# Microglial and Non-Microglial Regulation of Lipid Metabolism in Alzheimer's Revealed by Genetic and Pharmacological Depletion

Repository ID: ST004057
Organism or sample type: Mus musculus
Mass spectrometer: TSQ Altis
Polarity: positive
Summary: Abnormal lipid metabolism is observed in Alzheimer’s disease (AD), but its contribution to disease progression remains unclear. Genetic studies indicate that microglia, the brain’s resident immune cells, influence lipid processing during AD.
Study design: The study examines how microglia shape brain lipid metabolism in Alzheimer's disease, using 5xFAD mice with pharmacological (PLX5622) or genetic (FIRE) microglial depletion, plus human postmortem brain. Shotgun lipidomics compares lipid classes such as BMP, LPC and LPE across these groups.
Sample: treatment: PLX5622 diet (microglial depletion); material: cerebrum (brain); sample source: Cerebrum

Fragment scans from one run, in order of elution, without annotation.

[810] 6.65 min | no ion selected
peaks <- data.frame(mz = c(834.761, 832.562, 821.679, 820.911, 818.736, 817.621, 816.747, 815.831, 807.654, 806.647, 804.859, 790.700, 785.025, 723.584, 707.472, 693.541, 692.669, 629.169),
  height = c(69, 17, 18, 25, 24, 33, 100, 13, 17, 32, 16, 21, 17, 17, 23, 49, 100, 23))

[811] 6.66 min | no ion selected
peaks <- data.frame(mz = c(835.718, 834.795, 832.783, 821.572, 820.587, 818.723, 817.681, 816.767, 809.834, 806.661, 804.785, 802.681, 789.417, 770.835, 749.567, 693.596, 692.561, 638.895),
  height = c(16, 29, 12, 8, 9, 19, 24, 79, 10, 36, 11, 9, 11, 9, 23, 36, 100, 12))

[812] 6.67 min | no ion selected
peaks <- data.frame(mz = c(834.741, 832.570, 820.713, 818.661, 817.810, 816.754, 808.863, 807.838, 806.562, 804.593, 772.417, 749.774, 694.814, 693.619, 692.508, 631.583, 609.337, 608.548),
  height = c(47, 34, 23, 35, 75, 100, 21, 22, 35, 21, 19, 26, 18, 42, 100, 30, 23, 17))

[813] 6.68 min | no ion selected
peaks <- data.frame(mz = c(838.532, 834.826, 833.861, 832.845, 831.570, 821.539, 820.645, 817.674, 816.794, 806.657, 805.476, 804.574, 790.478, 789.627, 734.837, 694.589, 693.697, 692.610),
  height = c(11, 25, 21, 10, 21, 11, 20, 55, 100, 35, 24, 15, 24, 11, 13, 17, 13, 80))

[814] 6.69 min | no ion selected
peaks <- data.frame(mz = c(846.913, 834.668, 833.873, 832.731, 820.649, 819.504, 818.794, 817.673, 816.683, 807.732, 806.754, 804.869, 751.574, 750.800, 734.534, 693.595, 692.545, 669.327),
  height = c(10, 25, 14, 33, 14, 30, 29, 13, 83, 29, 33, 22, 11, 18, 10, 20, 100, 10))

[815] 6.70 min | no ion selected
peaks <- data.frame(mz = c(835.841, 834.732, 833.689, 832.570, 818.898, 817.747, 816.690, 815.823, 808.547, 807.612, 806.680, 804.678, 788.387, 778.843, 734.706, 693.639, 692.545, 691.737),
  height = c(18, 34, 16, 24, 24, 39, 100, 16, 10, 34, 17, 27, 23, 10, 18, 24, 73, 11))

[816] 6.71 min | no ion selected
peaks <- data.frame(mz = c(835.645, 834.702, 833.701, 820.736, 818.728, 817.856, 816.663, 815.639, 814.709, 807.639, 806.675, 804.685, 790.729, 788.688, 781.584, 750.195, 693.473, 692.609),
  height = c(12, 51, 12, 24, 35, 12, 57, 16, 13, 15, 22, 10, 16, 10, 9, 15, 31, 100))

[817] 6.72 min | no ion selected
peaks <- data.frame(mz = c(860.667, 835.930, 834.686, 833.706, 832.759, 821.691, 820.689, 818.628, 817.841, 816.764, 807.737, 806.595, 751.741, 694.376, 693.678, 692.513, 622.336, 609.670),
  height = c(24, 15, 43, 24, 61, 27, 58, 47, 35, 95, 16, 42, 16, 21, 38, 100, 14, 20))

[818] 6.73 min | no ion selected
peaks <- data.frame(mz = c(834.737, 833.773, 832.744, 822.466, 819.953, 818.670, 817.716, 816.752, 807.695, 806.656, 778.625, 751.889, 726.751, 720.765, 719.669, 694.571, 693.604, 692.585),
  height = c(25, 24, 28, 16, 13, 29, 48, 99, 33, 22, 14, 13, 13, 20, 14, 14, 34, 100))

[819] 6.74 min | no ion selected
peaks <- data.frame(mz = c(834.685, 833.635, 819.625, 818.794, 817.819, 816.767, 807.844, 806.779, 793.417, 792.644, 788.706, 748.759, 742.750, 706.334, 693.643, 692.579, 681.334, 625.514),
  height = c(63, 35, 16, 27, 35, 100, 26, 22, 17, 17, 15, 19, 15, 24, 45, 86, 15, 18))

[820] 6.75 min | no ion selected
peaks <- data.frame(mz = c(834.706, 833.783, 832.622, 831.799, 819.791, 817.621, 816.750, 807.551, 806.801, 805.781, 791.917, 751.407, 749.860, 696.251, 693.583, 692.539, 682.250, 626.603),
  height = c(38, 11, 13, 29, 14, 41, 100, 10, 42, 12, 11, 11, 15, 10, 49, 37, 20, 14))

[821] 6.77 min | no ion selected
peaks <- data.frame(mz = c(834.763, 833.827, 832.960, 820.749, 819.855, 818.807, 817.718, 816.790, 815.717, 807.673, 806.837, 804.490, 779.523, 750.764, 693.561, 692.918, 692.416, 668.569),
  height = c(11, 26, 11, 57, 29, 33, 58, 100, 11, 11, 57, 10, 16, 11, 32, 29, 77, 10))

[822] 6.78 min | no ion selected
peaks <- data.frame(mz = c(834.846, 832.912, 820.699, 818.664, 817.624, 816.654, 815.698, 814.785, 807.692, 806.702, 805.724, 790.822, 749.749, 693.525, 692.442, 687.667, 653.277, 650.167),
  height = c(89, 27, 67, 38, 28, 59, 17, 22, 20, 48, 32, 19, 16, 66, 100, 21, 21, 16))

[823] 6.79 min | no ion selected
peaks <- data.frame(mz = c(834.764, 834.002, 832.676, 819.711, 818.847, 817.757, 816.754, 815.724, 806.712, 804.783, 793.708, 789.814, 788.714, 778.586, 694.068, 693.458, 692.558, 627.502),
  height = c(17, 8, 17, 18, 18, 30, 100, 15, 20, 16, 8, 10, 18, 11, 8, 12, 50, 10))

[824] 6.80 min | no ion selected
peaks <- data.frame(mz = c(838.253, 834.829, 833.530, 832.695, 830.203, 819.865, 818.728, 817.658, 816.736, 807.682, 806.586, 804.763, 803.665, 790.797, 749.625, 693.591, 692.596, 654.002),
  height = c(28, 67, 29, 43, 21, 22, 62, 51, 82, 42, 71, 54, 22, 25, 29, 100, 86, 26))

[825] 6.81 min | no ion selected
peaks <- data.frame(mz = c(834.747, 833.803, 832.819, 820.831, 819.853, 818.764, 817.836, 816.718, 808.585, 807.680, 806.674, 805.605, 790.865, 777.502, 693.202, 692.529, 625.400, 617.586),
  height = c(55, 18, 44, 21, 18, 36, 78, 72, 18, 16, 77, 17, 15, 20, 17, 100, 21, 17))

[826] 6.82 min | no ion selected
peaks <- data.frame(mz = c(840.336, 835.855, 834.596, 832.641, 830.665, 821.554, 820.686, 818.752, 817.514, 816.831, 807.762, 806.748, 751.632, 749.698, 693.601, 692.534, 691.473, 671.698),
  height = c(13, 26, 55, 29, 13, 16, 31, 33, 43, 100, 27, 32, 16, 13, 44, 67, 12, 14))

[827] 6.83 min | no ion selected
peaks <- data.frame(mz = c(834.696, 833.689, 832.768, 820.674, 819.733, 818.659, 817.812, 816.796, 807.463, 806.665, 804.641, 803.750, 795.710, 790.828, 735.683, 734.521, 693.675, 692.664),
  height = c(27, 23, 61, 28, 38, 91, 83, 70, 25, 73, 22, 25, 20, 22, 19, 39, 44, 100))

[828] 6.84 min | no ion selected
peaks <- data.frame(mz = c(848.965, 834.690, 833.743, 832.787, 830.604, 820.716, 819.672, 818.726, 817.796, 816.761, 807.610, 806.662, 804.736, 791.582, 751.775, 693.605, 692.508, 639.426),
  height = c(11, 26, 24, 49, 26, 35, 13, 24, 19, 100, 30, 23, 34, 11, 12, 18, 44, 10))

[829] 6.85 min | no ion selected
peaks <- data.frame(mz = c(844.344, 834.602, 833.789, 832.794, 820.785, 819.919, 818.601, 817.770, 816.823, 807.755, 806.686, 804.650, 750.723, 749.772, 734.618, 693.668, 692.635, 609.610),
  height = c(19, 17, 15, 32, 15, 15, 71, 39, 91, 33, 18, 14, 17, 35, 16, 55, 100, 17))

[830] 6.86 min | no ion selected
peaks <- data.frame(mz = c(889.583, 835.705, 834.730, 832.748, 821.592, 820.728, 818.603, 817.671, 816.637, 807.903, 806.754, 804.664, 799.204, 793.713, 779.844, 693.546, 692.529, 691.762),
  height = c(9, 10, 24, 36, 11, 12, 11, 24, 48, 9, 17, 14, 13, 10, 10, 17, 100, 10))

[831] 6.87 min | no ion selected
peaks <- data.frame(mz = c(835.694, 834.776, 833.668, 832.582, 831.137, 818.721, 817.729, 816.688, 815.812, 807.805, 806.668, 790.464, 789.833, 749.854, 693.648, 692.600, 645.419, 609.705),
  height = c(14, 29, 13, 14, 16, 66, 44, 61, 15, 15, 60, 12, 16, 16, 59, 100, 13, 29))

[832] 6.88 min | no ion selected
peaks <- data.frame(mz = c(835.716, 834.817, 833.681, 832.712, 820.666, 818.817, 817.829, 816.745, 815.805, 808.761, 807.720, 806.718, 805.790, 778.894, 693.613, 692.499, 691.632, 627.334),
  height = c(80, 30, 47, 49, 27, 25, 53, 100, 32, 23, 30, 52, 24, 26, 71, 91, 29, 28))

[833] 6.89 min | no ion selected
peaks <- data.frame(mz = c(836.868, 835.776, 834.750, 832.817, 821.734, 820.770, 818.879, 817.710, 816.777, 809.342, 806.701, 791.647, 751.818, 749.371, 695.917, 693.450, 692.580, 675.417),
  height = c(22, 15, 50, 25, 23, 23, 49, 39, 74, 21, 45, 16, 16, 25, 17, 42, 100, 16))

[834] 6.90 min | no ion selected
peaks <- data.frame(mz = c(895.646, 835.811, 834.709, 833.746, 832.785, 820.636, 818.707, 817.715, 816.803, 807.803, 806.824, 795.248, 791.716, 790.673, 766.583, 693.462, 692.592, 612.500),
  height = c(21, 44, 46, 23, 23, 37, 40, 48, 90, 22, 32, 36, 27, 19, 18, 49, 100, 19))

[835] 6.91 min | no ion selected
peaks <- data.frame(mz = c(834.703, 833.702, 832.769, 820.786, 819.734, 818.819, 817.726, 816.728, 814.831, 807.643, 806.723, 805.783, 780.937, 747.584, 697.619, 693.533, 692.538, 632.210),
  height = c(59, 38, 17, 28, 21, 29, 26, 42, 14, 34, 56, 11, 24, 11, 16, 16, 100, 16))

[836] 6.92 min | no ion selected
peaks <- data.frame(mz = c(837.924, 834.749, 832.563, 819.737, 818.540, 817.819, 816.775, 808.781, 807.962, 806.687, 804.864, 791.216, 749.764, 734.770, 693.454, 692.585, 670.834, 653.465),
  height = c(17, 46, 23, 43, 27, 37, 72, 18, 13, 14, 12, 12, 16, 17, 19, 100, 26, 13))

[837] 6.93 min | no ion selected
peaks <- data.frame(mz = c(835.720, 834.780, 832.741, 822.013, 819.788, 818.589, 817.651, 816.790, 808.824, 807.670, 806.776, 804.823, 790.029, 768.002, 767.447, 694.631, 693.629, 692.531),
  height = c(15, 30, 50, 23, 20, 27, 86, 66, 24, 39, 56, 17, 17, 15, 21, 31, 51, 100))

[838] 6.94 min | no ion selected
peaks <- data.frame(mz = c(835.862, 834.832, 833.725, 832.822, 821.698, 820.767, 819.877, 817.658, 816.700, 806.710, 804.662, 791.791, 779.576, 778.530, 750.695, 750.083, 693.560, 692.559),
  height = c(19, 49, 16, 27, 18, 41, 15, 33, 60, 36, 18, 19, 18, 19, 13, 13, 13, 100))

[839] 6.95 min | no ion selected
peaks <- data.frame(mz = c(836.795, 834.831, 833.660, 832.718, 823.016, 821.948, 820.676, 818.823, 817.799, 816.716, 815.716, 806.704, 804.574, 796.260, 791.085, 693.476, 692.562, 639.667),
  height = c(18, 18, 42, 28, 14, 15, 39, 18, 15, 100, 21, 38, 33, 19, 31, 21, 77, 18))
